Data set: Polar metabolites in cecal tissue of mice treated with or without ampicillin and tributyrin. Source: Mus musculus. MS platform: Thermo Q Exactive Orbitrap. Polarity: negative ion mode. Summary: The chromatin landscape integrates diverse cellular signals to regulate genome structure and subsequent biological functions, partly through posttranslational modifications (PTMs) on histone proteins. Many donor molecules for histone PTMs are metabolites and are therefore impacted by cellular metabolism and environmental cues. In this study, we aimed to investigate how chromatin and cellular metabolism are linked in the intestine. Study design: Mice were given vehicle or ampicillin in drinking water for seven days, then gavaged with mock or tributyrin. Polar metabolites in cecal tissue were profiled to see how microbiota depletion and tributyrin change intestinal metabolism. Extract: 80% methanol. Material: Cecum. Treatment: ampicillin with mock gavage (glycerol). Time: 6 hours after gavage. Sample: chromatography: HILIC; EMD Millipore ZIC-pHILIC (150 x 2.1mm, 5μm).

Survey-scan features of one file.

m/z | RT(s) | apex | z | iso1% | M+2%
99.009 | 172 | 6.9e4 | - | - | -
407.280 | 172 | 6.4e4 | - | - | -
152.072 | 172 | 6.4e4 | - | - | -
159.007 | 172 | 6.0e4 | - | - | -
211.097 | 172 | 5.9e4 | - | - | -
79.957 | 172 | 5.7e4 | - | - | -
285.126 | 172 | 5.6e4 | - | - | -
233.103 | 172 | 5.5e4 | - | - | -
148.026 | 172 | 5.5e4 | - | - | -
243.124 | 172 | 5.5e4 | - | - | -
243.087 | 172 | 5.4e4 | - | - | -
391.180 | 172 | 5.4e4 | - | - | -
140.072 | 172 | 5.2e4 | - | - | -
227.129 | 172 | 5.2e4 | - | - | -
231.087 | 172 | 5.1e4 | - | - | -
190.054 | 172 | 4.6e4 | - | - | -
245.139 | 172 | 4.6e4 | - | - | -
144.103 | 172 | 4.5e4 | - | - | -
78.959 | 172 | 4.5e4 | - | - | -
183.067 | 172 | 4.4e4 | - | - | -
257.139 | 172 | 4.4e4 | - | - | -
127.040 | 172 | 4.1e4 | - | - | -
141.056 | 172 | 4.1e4 | - | - | -
97.030 | 172 | 3.8e4 | - | - | -
437.268 | 172 | 3.8e4 | - | - | -
139.040 | 172 | 3.7e4 | - | - | -
223.109 | 172 | 3.7e4 | - | - | -
229.072 | 172 | 3.5e4 | - | - | -
570.321 | 172 | 2.9e5 | - | - | -
460.283 | 172 | 2.9e5 | - | - | -
483.116 | 172 | 2.7e5 | - | - | -
450.299 | 172 | 2.6e5 | - | - | -
496.304 | 172 | 2.3e5 | 1 | 32 | -
607.349 | 172 | 2.3e5 | 1 | 58 | -
511.184 | 172 | 2.3e5 | - | - | -
793.439 | 172 | 2.2e5 | - | - | -
545.260 | 172 | 2.2e5 | - | - | -
715.230 | 172 | 2.2e5 | - | - | -
469.267 | 172 | 2.0e5 | - | - | -
562.316 | 172 | 1.9e5 | - | - | -
579.323 | 172 | 1.9e5 | - | - | -
449.327 | 172 | 1.9e5 | - | - | -
510.252 | 172 | 1.8e5 | - | - | -
645.496 | 172 | 1.8e5 | - | - | -
468.249 | 172 | 1.8e5 | - | - | -
458.260 | 172 | 1.7e5 | - | - | -
645.304 | 172 | 1.7e5 | - | - | -
467.242 | 172 | 1.7e5 | - | - | -
569.274 | 172 | 1.6e5 | - | - | -
520.268 | 172 | 1.5e5 | - | - | -
598.374 | 172 | 1.5e5 | - | - | -
469.137 | 172 | 1.5e5 | - | - | -
665.283 | 172 | 1.5e5 | - | - | -
633.399 | 172 | 1.4e5 | - | - | -
552.332 | 172 | 1.4e5 | - | - | -
518.325 | 172 | 1.1e5 | - | - | -
471.312 | 172 | 1.1e5 | - | - | -
456.260 | 172 | 1.1e5 | - | - | -
520.377 | 172 | 1.1e5 | - | - | -
489.198 | 172 | 1.1e5 | - | - | -
507.224 | 172 | 1.0e5 | - | - | -
457.236 | 172 | 1.0e5 | - | - | -
608.393 | 172 | 9.6e4 | 1 | 53 | -
593.274 | 172 | 9.4e4 | - | - | -
445.245 | 172 | 9.3e4 | - | - | -
623.345 | 172 | 9.1e4 | - | - | -
461.267 | 172 | 8.6e4 | - | - | -
661.275 | 172 | 8.5e4 | - | - | -
625.359 | 172 | 8.2e4 | - | - | -
531.300 | 172 | 7.8e4 | - | - | -
585.306 | 172 | 7.7e4 | - | - | -
474.263 | 172 | 7.5e4 | - | - | -
660.344 | 172 | 7.1e4 | - | - | -
520.340 | 172 | 7.0e4 | - | - | -
460.328 | 172 | 6.2e4 | - | - | -
482.121 | 172 | 6.0e4 | - | - | -
60.977 | 174 | 1.2e5 | - | - | -
170.082 | 174 | 9.2e4 | - | - | -
226.109 | 174 | 7.2e4 | - | - | -
245.103 | 174 | 6.5e4 | - | - | -
206.082 | 174 | 6.4e4 | - | - | -
241.119 | 174 | 6.4e4 | - | - | -
184.098 | 174 | 6.0e4 | - | - | -
142.051 | 174 | 3.2e4 | - | - | -
580.361 | 174 | 1.6e5 | 1 | 30 | -
494.362 | 174 | 1.4e5 | - | - | -
606.340 | 174 | 1.0e5 | - | - | -
544.269 | 174 | 8.9e4 | - | - | -
674.485 | 174 | 8.4e4 | - | - | -
116.934 | 175 | 1.1e5 | - | - | -
143.035 | 175 | 7.0e4 | - | - | -
117.056 | 175 | 3.9e4 | - | - | -
853.579 | 176 | 6.2e4 | - | - | -
825.548 | 176 | 4.2e4 | - | - | -
128.035 | 177 | 1.9e5 | - | - | -
135.971 | 177 | 9.9e4 | - | - | -
111.009 | 177 | 6.9e4 | - | - | -
61.008 | 177 | 6.0e4 | - | - | -
487.412 | 177 | 2.1e5 | 1 | 31 | -
441.406 | 177 | 1.2e5 | 1 | 26 | -
457.401 | 177 | 7.2e4 | - | - | -
668.451 | 177 | 4.5e4 | - | - | -
653.459 | 177 | 3.9e4 | - | - | -
134.895 | 179 | 2.0e5 | - | - | -
130.087 | 179 | 9.7e4 | - | - | -
156.067 | 179 | 7.2e4 | - | - | -
96.970 | 179 | 6.8e4 | - | - | -
123.902 | 179 | 5.2e4 | - | - | -
698.486 | 179 | 4.2e4 | - | - | -
791.595 | 179 | 3.6e4 | - | - | -
455.192 | 179 | 3.6e4 | - | - | -
866.507 | 179 | 3.3e4 | 1 | 58 | -
730.571 | 179 | 3.2e4 | - | - | -
72.989 | 181 | 1.1e5 | - | - | -
175.062 | 181 | 5.9e4 | - | - | -
136.892 | 181 | 5.4e4 | - | - | -
172.063 | 181 | 4.1e4 | - | - | -
213.089 | 181 | 3.8e4 | - | - | -
200.094 | 181 | 3.7e4 | - | - | -
162.078 | 181 | 3.7e4 | - | - | -
166.062 | 181 | 3.6e4 | - | - | -
116.025 | 181 | 3.5e4 | - | - | -
160.063 | 181 | 3.3e4 | - | - | -
170.997 | 181 | 3.2e4 | - | - | -
857.675 | 181 | 9.1e4 | 1 | 52 | 17
794.569 | 181 | 4.1e4 | - | - | -
170.021 | 183 | 2.1e5 | - | - | -
117.929 | 183 | 4.5e4 | - | - | -
729.564 | 183 | 8.6e4 | - | - | -
169.098 | 184 | 2.2e5 | - | - | -
61.009 | 184 | 1.1e5 | - | - | -
60.978 | 184 | 9.0e4 | - | - | -
146.046 | 184 | 5.5e4 | - | - | -
103.999 | 184 | 4.4e4 | - | - | -
605.406 | 185 | 6.1e4 | - | - | -
66.010 | 186 | 9.5e4 | - | - | -
131.036 | 186 | 8.6e4 | - | - | -
93.010 | 186 | 5.5e4 | - | - | -
103.040 | 186 | 4.3e4 | - | - | -
164.047 | 186 | 3.9e4 | - | - | -
108.040 | 186 | 3.3e4 | - | - | -
125.024 | 186 | 3.2e4 | - | - | -
85.004 | 188 | 3.3e4 | - | - | -
447.134 | 188 | 8.1e4 | - | - | -
84.991 | 192 | 7.4e4 | - | - | -
71.014 | 192 | 6.7e4 | - | - | -
230.997 | 192 | 3.4e4 | - | - | -
773.533 | 192 | 7.3e4 | - | - | -
780.591 | 192 | 6.0e4 | - | - | -
779.582 | 192 | 5.6e4 | - | - | -
141.019 | 194 | 3.9e4 | - | - | -
124.040 | 194 | 3.6e4 | - | - | -
76.970 | 194 | 3.3e4 | - | - | -
754.574 | 194 | 4.0e4 | - | - | -
61.008 | 196 | 1.2e5 | - | - | -
72.990 | 197 | 1.6e5 | - | - | -
60.931 | 197 | 4.7e4 | - | - | -
93.009 | 197 | 4.3e4 | - | - | -
135.051 | 197 | 3.6e4 | - | - | -
781.596 | 198 | 3.3e4 | 1 | 41 | -
699.520 | 198 | 3.3e4 | - | - | -
60.977 | 199 | 1.5e5 | - | - | -
200.986 | 199 | 3.7e4 | - | - | -
61.054 | 199 | 3.6e4 | - | - | -
74.988 | 199 | 3.5e4 | - | - | -
769.557 | 200 | 4.2e4 | - | - | -
121.030 | 201 | 9.5e4 | - | - | -
56.996 | 201 | 4.7e4 | - | - | -
725.536 | 201 | 9.5e4 | - | - | -
721.505 | 201 | 7.2e4 | - | - | -
99.009 | 203 | 4.8e4 | - | - | -
82.030 | 205 | 2.8e5 | - | - | -
136.052 | 205 | 2.0e5 | - | - | -
97.041 | 205 | 1.9e5 | - | - | -
131.036 | 205 | 1.8e5 | - | - | -
118.041 | 205 | 1.7e5 | - | - | -
122.036 | 205 | 1.6e5 | - | - | -
148.052 | 205 | 1.6e5 | - | - | -
171.068 | 205 | 1.5e5 | - | - | -
186.078 | 205 | 1.4e5 | - | - | -
121.041 | 205 | 1.1e5 | - | - | -
90.010 | 205 | 9.9e4 | - | - | -
98.036 | 205 | 9.5e4 | - | - | -
93.010 | 205 | 9.3e4 | - | - | -
144.057 | 205 | 8.0e4 | - | - | -
116.025 | 205 | 7.3e4 | - | - | -
104.026 | 205 | 6.8e4 | - | - | -
140.047 | 205 | 6.4e4 | - | - | -
162.079 | 205 | 6.4e4 | - | - | -
177.078 | 205 | 6.1e4 | - | - | -
119.061 | 205 | 6.0e4 | - | - | -
115.015 | 205 | 6.0e4 | - | - | -
161.083 | 205 | 5.5e4 | - | - | -
160.063 | 205 | 5.1e4 | - | - | -
211.084 | 205 | 4.9e4 | - | - | -
72.993 | 205 | 4.7e4 | - | - | -
183.067 | 205 | 4.5e4 | - | - | -
166.062 | 205 | 4.5e4 | - | - | -
127.051 | 205 | 4.5e4 | - | - | -
164.083 | 205 | 4.4e4 | - | - | -
116.035 | 205 | 4.4e4 | - | - | -
200.094 | 205 | 3.7e4 | - | - | -
130.051 | 205 | 3.7e4 | - | - | -
152.047 | 205 | 3.7e4 | - | - | -
117.020 | 205 | 3.4e4 | - | - | -
184.063 | 205 | 3.3e4 | - | - | -
153.019 | 207 | 1.5e5 | - | - | -
61.008 | 207 | 1.1e5 | - | - | -
91.022 | 207 | 7.3e4 | - | - | -
187.007 | 207 | 5.5e4 | - | - | -
241.083 | 207 | 4.2e4 | - | - | -
202.073 | 207 | 3.5e4 | - | - | -
753.564 | 207 | 6.1e4 | - | - | -
756.555 | 207 | 3.7e4 | - | - | -
555.273 | 209 | 1.8e5 | - | - | -
845.575 | 209 | 8.6e4 | - | - | -
621.401 | 209 | 6.9e4 | 1 | 36 | -
100.986 | 210 | 4.4e4 | - | - | -
105.989 | 210 | 3.4e4 | - | - | -
739.512 | 211 | 9.6e4 | - | - | -
471.333 | 211 | 6.1e4 | - | - | -
672.498 | 211 | 3.6e4 | - | - | -
843.559 | 212 | 1.0e5 | - | - | -
736.492 | 212 | 6.7e4 | - | - | -
556.277 | 212 | 5.9e4 | - | - | -
871.591 | 212 | 5.4e4 | 1 | 62 | -
793.547 | 212 | 4.9e4 | - | - | -
61.008 | 214 | 1.4e5 | - | - | -
131.036 | 214 | 1.3e5 | - | - | -
112.040 | 214 | 4.0e4 | - | - | -
202.054 | 216 | 6.4e4 | - | - | -
166.081 | 216 | 5.6e4 | - | - | -
509.289 | 216 | 6.2e4 | - | - | -
869.576 | 216 | 3.5e4 | - | - | -
111.009 | 218 | 6.2e4 | - | - | -
93.009 | 218 | 4.9e4 | - | - | -
137.083 | 218 | 4.8e4 | - | - | -
217.033 | 218 | 4.7e4 | - | - | -
89.044 | 218 | 3.2e4 | - | - | -
269.045 | 220 | 2.6e5 | 1 | 14 | -
72.991 | 220 | 1.5e5 | - | - | -
61.008 | 220 | 7.9e4 | - | - | -
241.083 | 220 | 4.2e4 | - | - | -
507.273 | 220 | 6.6e4 | 1 | 29 | -
199.043 | 221 | 1.7e5 | - | - | -
95.986 | 221 | 4.2e4 | - | - | -
483.273 | 222 | 9.9e4 | - | - | -
60.977 | 223 | 1.3e5 | - | - | -
840.539 | 224 | 4.2e4 | - | - | -
61.008 | 225 | 1.3e5 | - | - | -
466.308 | 225 | 6.0e4 | - | - | -
195.030 | 227 | 4.1e4 | - | - | -
212.006 | 227 | 3.2e4 | - | - | -
121.030 | 231 | 9.4e4 | - | - | -
218.024 | 231 | 4.4e4 | - | - | -
60.931 | 234 | 5.0e4 | - | - | -
749.573 | 235 | 4.7e4 | - | - | -
99.020 | 236 | 2.8e5 | - | - | -
122.036 | 236 | 2.1e5 | - | - | -
60.978 | 236 | 1.4e5 | - | - | -
93.009 | 236 | 9.0e4 | - | - | -
190.073 | 236 | 6.6e4 | - | - | -
100.041 | 236 | 5.8e4 | - | - | -
165.019 | 236 | 5.7e4 | - | - | -
146.036 | 236 | 5.4e4 | - | - | -
152.046 | 236 | 5.3e4 | - | - | -
110.044 | 236 | 5.3e4 | - | - | -
191.094 | 236 | 4.2e4 | - | - | -
213.023 | 236 | 3.6e4 | - | - | -
144.057 | 238 | 1.2e5 | - | - | -
129.092 | 238 | 1.1e5 | - | - | -
162.078 | 238 | 8.4e4 | - | - | -
135.031 | 238 | 7.6e4 | - | - | -
84.020 | 238 | 7.1e4 | - | - | -
188.094 | 238 | 5.0e4 | - | - | -
61.054 | 238 | 3.4e4 | - | - | -
338.197 | 238 | 3.2e4 | - | - | -
616.471 | 239 | 6.5e4 | - | - | -
66.010 | 240 | 2.9e5 | - | - | -
67.030 | 240 | 1.1e5 | - | - | -
104.026 | 240 | 1.1e5 | - | - | -
93.009 | 240 | 8.9e4 | - | - | -
94.041 | 240 | 8.3e4 | - | - | -
148.063 | 240 | 6.0e4 | - | - | -
80.025 | 240 | 5.6e4 | - | - | -
79.030 | 240 | 5.5e4 | - | - | -
89.015 | 240 | 5.4e4 | - | - | -
123.068 | 240 | 5.4e4 | - | - | -
120.020 | 240 | 5.2e4 | - | - | -
253.108 | 240 | 5.1e4 | - | - | -
119.036 | 240 | 4.2e4 | - | - | -
363.018 | 242 | 3.0e5 | 1 | 20 | -
112.052 | 242 | 2.9e5 | - | - | -
172.991 | 242 | 2.7e5 | - | - | -
68.996 | 242 | 2.5e5 | - | - | -
72.992 | 242 | 1.2e5 | - | - | -
221.082 | 242 | 5.8e4 | - | - | -
871.572 | 242 | 7.6e4 | 1 | 45 | 15
869.554 | 244 | 1.3e5 | 1 | 39 | -
72.990 | 246 | 1.6e5 | - | - | -
135.945 | 246 | 1.3e5 | - | - | -
61.009 | 246 | 1.2e5 | - | - | -
196.025 | 246 | 1.1e5 | - | - | -
149.994 | 246 | 9.1e4 | - | - | -
314.034 | 246 | 8.1e4 | - | - | -
111.009 | 246 | 5.5e4 | - | - | -
169.087 | 246 | 5.3e4 | - | - | -
159.103 | 246 | 3.2e4 | - | - | -
843.540 | 246 | 8.6e4 | - | - | -
867.539 | 246 | 4.8e4 | - | - | -
118.041 | 247 | 3.1e5 | - | - | -
159.068 | 247 | 2.7e5 | - | - | -
136.052 | 247 | 2.5e5 | - | - | -
157.052 | 247 | 2.4e5 | - | - | -
163.063 | 247 | 2.4e5 | - | - | -
171.068 | 247 | 2.3e5 | - | - | -
186.078 | 247 | 2.1e5 | - | - | -
150.067 | 247 | 2.0e5 | - | - | -
122.036 | 247 | 1.8e5 | - | - | -
172.063 | 247 | 1.8e5 | - | - | -
116.025 | 247 | 1.3e5 | - | - | -
107.038 | 247 | 1.2e5 | - | - | -
161.083 | 247 | 1.2e5 | - | - | -
198.078 | 247 | 1.1e5 | - | - | -
175.062 | 247 | 1.1e5 | - | - | -
162.067 | 247 | 1.1e5 | - | - | -
213.089 | 247 | 1.0e5 | - | - | -
177.078 | 247 | 9.9e4 | - | - | -
200.094 | 247 | 9.1e4 | - | - | -
119.061 | 247 | 8.7e4 | - | - | -
189.078 | 247 | 8.6e4 | - | - | -
202.073 | 247 | 8.5e4 | - | - | -
155.071 | 247 | 8.2e4 | - | - | -
160.063 | 247 | 7.8e4 | - | - | -
108.040 | 247 | 7.5e4 | - | - | -
135.056 | 247 | 7.2e4 | - | - | -
187.098 | 247 | 7.1e4 | - | - | -
174.078 | 247 | 7.0e4 | - | - | -
184.063 | 247 | 6.9e4 | - | - | -
133.060 | 247 | 6.7e4 | - | - | -
212.094 | 247 | 6.7e4 | - | - | -
225.089 | 247 | 6.6e4 | - | - | -
150.031 | 247 | 6.3e4 | - | - | -
160.052 | 247 | 6.1e4 | - | - | -
117.020 | 247 | 6.1e4 | - | - | -
158.072 | 247 | 6.0e4 | - | - | -
156.057 | 247 | 5.5e4 | - | - | -
134.060 | 247 | 5.4e4 | - | - | -
123.020 | 247 | 5.3e4 | - | - | -
119.025 | 247 | 4.9e4 | - | - | -
216.089 | 247 | 4.8e4 | - | - | -
146.055 | 247 | 4.5e4 | - | - | -
139.051 | 247 | 4.5e4 | - | - | -
204.089 | 247 | 3.4e4 | - | - | -
270.117 | 249 | 1.0e5 | - | - | -
60.931 | 249 | 4.9e4 | - | - | -
188.002 | 249 | 4.9e4 | - | - | -
115.015 | 249 | 4.3e4 | - | - | -
297.134 | 251 | 3.6e4 | - | - | -
871.534 | 253 | 1.3e5 | - | - | -
175.098 | 255 | 4.0e4 | - | - | -
60.977 | 257 | 1.2e5 | - | - | -
182.997 | 257 | 8.8e4 | - | - | -
111.009 | 257 | 7.5e4 | - | - | -
872.538 | 257 | 7.8e4 | - | - | -
869.517 | 257 | 4.0e4 | - | - | -
116.935 | 259 | 1.4e5 | - | - | -
61.008 | 259 | 1.3e5 | - | - | -
93.009 | 259 | 6.6e4 | - | - | -
187.025 | 259 | 3.8e4 | - | - | -
72.991 | 260 | 1.4e5 | - | - | -
225.089 | 260 | 4.5e4 | - | - | -
79.957 | 260 | 3.6e4 | - | - | -
109.052 | 260 | 3.6e4 | - | - | -
184.063 | 260 | 3.6e4 | - | - | -
148.063 | 260 | 3.6e4 | - | - | -
190.073 | 260 | 3.5e4 | - | - | -
847.534 | 261 | 1.5e5 | - | - | -
586.050 | 261 | 7.6e4 | - | - | -
873.547 | 261 | 5.2e4 | - | - | -
575.359 | 261 | 4.8e4 | - | - | -
196.011 | 262 | 1.7e5 | - | - | -
213.964 | 262 | 1.4e5 | - | - | -
122.000 | 262 | 4.1e4 | - | - | -
584.053 | 263 | 6.8e4 | 1 | 35 | -
188.986 | 264 | 9.0e4 | - | - | -
821.519 | 264 | 4.7e4 | - | - | -
874.553 | 264 | 3.2e4 | - | - | -
248.093 | 266 | 3.5e4 | - | - | -
831.503 | 266 | 2.4e5 | - | - | -
848.539 | 266 | 8.0e4 | 1 | 83 | -
120.901 | 268 | 2.0e5 | - | - | -
239.997 | 268 | 1.9e5 | - | - | -
160.897 | 268 | 1.4e5 | - | - | -
162.894 | 268 | 1.4e5 | - | - | -
805.488 | 268 | 5.4e4 | - | - | -
72.991 | 270 | 1.6e5 | - | - | -
164.891 | 270 | 3.8e4 | - | - | -
259.969 | 270 | 3.6e4 | - | - | -
807.503 | 270 | 2.9e5 | - | - | -
